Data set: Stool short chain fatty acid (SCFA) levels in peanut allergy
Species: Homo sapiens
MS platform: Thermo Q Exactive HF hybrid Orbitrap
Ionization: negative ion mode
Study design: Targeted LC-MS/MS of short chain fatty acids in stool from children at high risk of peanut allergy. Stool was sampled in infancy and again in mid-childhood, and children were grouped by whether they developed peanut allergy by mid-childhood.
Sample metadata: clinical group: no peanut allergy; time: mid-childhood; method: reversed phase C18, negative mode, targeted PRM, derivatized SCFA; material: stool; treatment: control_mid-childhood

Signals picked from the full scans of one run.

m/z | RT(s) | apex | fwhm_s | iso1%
358.1476 | 548 | 1.2e4 | 3 | -
325.1118 | 548 | 1.1e4 | 4 | -
246.1578 | 548 | 7.6e3 | 3 | -
184.0075 | 548 | 5.0e3 | 2 | -
369.8613 | 548 | 4.0e3 | 34 | -
222.9835 | 548 | 3.9e3 | 3 | -
311.8522 | 548 | 3.8e3 | 17 | -
442.1485 | 549 | 1.1e4 | 3 | -
429.8600 | 549 | 6.9e3 | 59 | -
235.8623 | 549 | 9.0e3 | 5 | -
285.9738 | 549 | 8.5e3 | 3 | -
344.0492 | 549 | 7.7e3 | 3 | -
273.9236 | 549 | 5.8e3 | 56 | -
381.1358 | 549 | 4.3e3 | 5 | -
154.9320 | 549 | 4.3e3 | 18 | -
185.1177 | 549 | 3.7e3 | 3 | -
314.8743 | 549 | 6.2e3 | 55 | -
157.8715 | 549 | 5.5e3 | 1 | -
261.9199 | 549 | 3.9e3 | 5 | -
243.1480 | 550 | 7.6e3 | 3 | -
261.8926 | 550 | 5.0e3 | 56 | -
157.8715 | 550 | 6.6e3 | 2 | -
174.0014 | 550 | 4.7e3 | 32 | -
266.1149 | 551 | 3.9e3 | 2 | -
311.1326 | 551 | 2.1e4 | 6 | 20
169.8328 | 551 | 1.2e4 | 30 | -
327.1805 | 551 | 7.8e3 | 28 | -
299.9193 | 552 | 2.2e4 | 63 | -
250.8875 | 552 | 9.2e3 | 37 | -
415.1377 | 552 | 8.6e3 | 2 | -
355.1225 | 552 | 5.8e3 | 5 | -
264.9095 | 552 | 4.6e3 | 31 | -
315.8335 | 552 | 3.8e3 | 22 | -
422.0823 | 552 | 1.9e4 | 2 | -
296.9978 | 552 | 1.2e4 | 3 | -
265.8901 | 552 | 1.2e4 | 59 | -
196.9214 | 552 | 1.1e4 | 61 | -
297.9009 | 552 | 6.8e3 | 33 | -
340.2036 | 552 | 5.7e3 | 28 | -
256.8464 | 552 | 5.1e3 | 11 | -
298.9436 | 552 | 4.5e3 | 4 | -
235.9906 | 552 | 8.9e3 | 5 | -
174.9967 | 552 | 6.2e3 | 5 | -
366.1442 | 552 | 5.6e3 | 5 | -
350.0973 | 552 | 5.6e3 | 2 | -
489.8714 | 552 | 5.4e3 | 57 | -
181.0159 | 552 | 4.9e3 | 5 | -
166.9260 | 552 | 4.6e3 | 5 | -
188.8871 | 552 | 4.3e3 | 14 | -
154.9897 | 553 | 7.2e3 | 59 | -
209.9186 | 553 | 5.5e3 | 58 | -
334.8809 | 553 | 3.7e3 | 4 | -
157.8717 | 553 | 7.5e3 | 3 | -
311.8337 | 553 | 5.1e3 | 32 | -
237.1074 | 553 | 4.5e3 | 2 | -
462.8798 | 553 | 4.0e3 | 5 | -
246.8865 | 553 | 1.4e4 | 59 | -
196.9465 | 553 | 1.3e4 | 9 | -
379.1565 | 553 | 8.1e3 | 19 | -
234.7614 | 553 | 7.3e3 | 2 | -
209.0851 | 553 | 7.0e3 | 2 | -
239.1288 | 553 | 4.7e3 | 23 | -
277.1845 | 553 | 4.4e3 | 6 | -
181.9169 | 553 | 3.9e3 | 4 | -
196.8849 | 553 | 3.8e3 | 5 | -
215.0096 | 554 | 2.2e4 | 3 | -
313.1658 | 554 | 2.1e4 | 4 | -
443.8658 | 554 | 1.6e4 | 62 | -
427.0778 | 554 | 9.6e3 | 2 | -
433.1284 | 554 | 7.4e3 | 3 | -
356.8881 | 554 | 4.7e3 | 48 | -
371.1536 | 555 | 1.7e4 | 5 | -
300.9320 | 555 | 1.2e4 | 1 | -
235.8612 | 555 | 9.8e3 | 3 | -
162.0189 | 555 | 8.2e3 | 5 | -
174.8865 | 555 | 2.1e4 | 77 | -
339.0532 | 556 | 1.9e4 | 2 | -
151.0392 | 556 | 1.8e4 | 14 | -
317.9515 | 556 | 1.3e4 | 4 | -
333.1769 | 556 | 2.4e4 | 4 | -
370.0257 | 556 | 2.1e4 | 6 | -
347.0545 | 556 | 1.5e4 | 2 | -
345.0520 | 557 | 2.1e4 | 6 | -
354.0787 | 557 | 2.4e4 | 5 | -
343.9063 | 557 | 1.6e4 | 16 | -
343.0428 | 558 | 2.4e4 | 5 | -
381.1357 | 558 | 2.4e4 | 5 | -
185.9155 | 558 | 1.9e4 | 37 | -
448.0419 | 558 | 1.8e4 | 6 | -
362.0906 | 558 | 1.8e4 | 5 | -
196.9465 | 558 | 1.7e4 | 14 | -
198.9223 | 558 | 1.5e4 | 9 | -
346.0798 | 558 | 1.8e4 | 1 | -
254.9170 | 558 | 1.5e4 | 2 | -
151.0392 | 559 | 1.2e4 | 9 | -
372.0227 | 559 | 1.4e4 | 1 | -
230.8997 | 559 | 1.4e4 | 1 | -
368.8899 | 559 | 1.4e4 | 12 | -
296.8904 | 559 | 9.5e3 | 12 | -
181.0156 | 559 | 6.4e3 | 2 | -
180.8990 | 560 | 9.8e3 | 2 | -
235.9895 | 560 | 9.6e3 | 7 | -
233.9467 | 560 | 8.3e3 | 12 | -
287.9057 | 560 | 8.1e3 | 11 | -
370.8867 | 560 | 6.8e3 | 11 | -
162.8926 | 560 | 6.1e3 | 12 | -
330.8994 | 560 | 1.6e4 | 12 | -
246.8863 | 560 | 1.6e4 | 14 | -
196.9214 | 560 | 1.1e4 | 12 | -
279.9548 | 560 | 9.8e3 | 11 | -
267.9089 | 560 | 9.0e3 | 11 | -
379.1565 | 560 | 8.9e3 | 11 | -
429.8599 | 560 | 8.6e3 | 10 | -
327.9214 | 560 | 8.1e3 | 12 | -
163.9406 | 560 | 7.2e3 | 11 | -
282.9538 | 560 | 6.7e3 | 11 | -
437.8489 | 560 | 6.2e3 | 11 | -
248.8998 | 560 | 5.4e3 | 9 | -
321.9428 | 560 | 5.2e3 | 2 | -
237.9075 | 560 | 4.4e3 | 2 | -
240.9110 | 560 | 4.2e3 | 7 | -
290.8989 | 560 | 3.9e3 | 6 | -
329.8387 | 560 | 1.1e4 | 12 | -
160.9347 | 560 | 9.6e3 | 11 | -
176.9514 | 560 | 7.8e3 | 11 | -
288.9367 | 560 | 7.7e3 | 11 | -
174.9960 | 560 | 6.4e3 | 7 | -
201.1128 | 560 | 6.4e3 | 12 | -
386.8627 | 560 | 6.3e3 | 10 | -
222.8990 | 560 | 5.8e3 | 10 | -
246.9363 | 560 | 5.2e3 | 10 | -
199.0971 | 560 | 4.1e3 | 2 | -
299.9192 | 560 | 2.3e4 | 13 | -
154.9228 | 560 | 1.2e4 | 12 | -
187.9413 | 560 | 8.6e3 | 12 | -
314.8742 | 560 | 7.5e3 | 11 | -
154.9179 | 560 | 6.3e3 | 12 | -
182.9880 | 560 | 4.9e3 | 11 | -
341.1795 | 560 | 4.5e3 | 5 | -
171.1020 | 560 | 4.5e3 | 10 | -
294.9856 | 560 | 4.4e3 | 3 | -
183.9126 | 560 | 3.9e3 | 3 | -
265.9108 | 561 | 2.0e4 | 12 | -
232.9350 | 561 | 1.3e4 | 12 | -
178.8148 | 561 | 1.3e4 | 12 | -
265.8902 | 561 | 9.7e3 | 12 | -
217.8653 | 561 | 9.5e3 | 11 | -
176.8166 | 561 | 8.7e3 | 11 | -
310.8623 | 561 | 6.0e3 | 10 | -
181.9466 | 561 | 4.6e3 | 5 | -
276.9220 | 561 | 3.7e3 | 6 | -
383.1118 | 561 | 3.7e3 | 2 | -
315.1241 | 561 | 1.3e4 | 3 | -
227.0923 | 561 | 8.7e3 | 11 | -
266.9241 | 561 | 8.7e3 | 11 | -
350.0973 | 561 | 6.8e3 | 3 | -
200.9328 | 561 | 6.2e3 | 4 | -
199.9359 | 561 | 6.0e3 | 11 | -
361.2024 | 561 | 5.5e3 | 3 | -
162.9816 | 561 | 5.0e3 | 11 | -
438.8742 | 561 | 4.5e3 | 10 | -
399.9201 | 561 | 9.2e3 | 11 | -
157.8713 | 561 | 4.9e3 | 2 | -
257.8193 | 561 | 4.3e3 | 9 | -
150.9460 | 561 | 4.1e3 | 10 | -
314.8509 | 561 | 3.8e3 | 1 | -
202.9180 | 561 | 5.0e3 | 11 | -
168.0295 | 561 | 4.1e3 | 9 | -
336.8910 | 561 | 3.8e3 | 3 | -
381.1242 | 562 | 1.4e4 | 3 | -
273.1710 | 562 | 4.7e3 | 3 | -
387.1150 | 562 | 4.3e3 | 2 | -
243.9470 | 562 | 1.0e4 | 12 | -
357.1419 | 562 | 7.5e3 | 1 | -
323.9006 | 562 | 4.8e3 | 5 | -
308.1255 | 562 | 4.4e3 | 3 | -
361.8726 | 562 | 1.3e4 | 13 | -
343.1588 | 562 | 9.3e3 | 12 | -
181.0157 | 562 | 4.9e3 | 9 | -
393.8500 | 562 | 4.1e3 | 3 | -
295.8819 | 562 | 3.7e3 | 3 | -
327.1804 | 563 | 9.6e3 | 12 | -
327.1275 | 563 | 6.3e3 | 10 | -
324.8591 | 563 | 4.4e3 | 2 | -
311.8522 | 563 | 3.9e3 | 9 | -
297.2439 | 563 | 3.7e3 | 2 | -
154.9730 | 563 | 7.8e3 | 11 | -
343.1224 | 563 | 6.9e3 | 7 | -
157.8716 | 563 | 6.6e3 | 2 | -
271.1554 | 563 | 5.9e3 | 4 | -
190.8878 | 563 | 5.1e3 | 11 | -
417.9253 | 563 | 3.9e3 | 2 | -
274.9605 | 563 | 3.7e3 | 6 | -
343.8938 | 563 | 3.7e3 | 2 | -
217.9279 | 563 | 1.5e4 | 3 | -
253.9551 | 563 | 1.5e4 | 12 | -
309.8567 | 563 | 8.6e3 | 11 | -
318.8751 | 563 | 8.6e3 | 11 | -
304.9177 | 563 | 7.1e3 | 10 | -
425.1622 | 563 | 5.2e3 | 3 | -
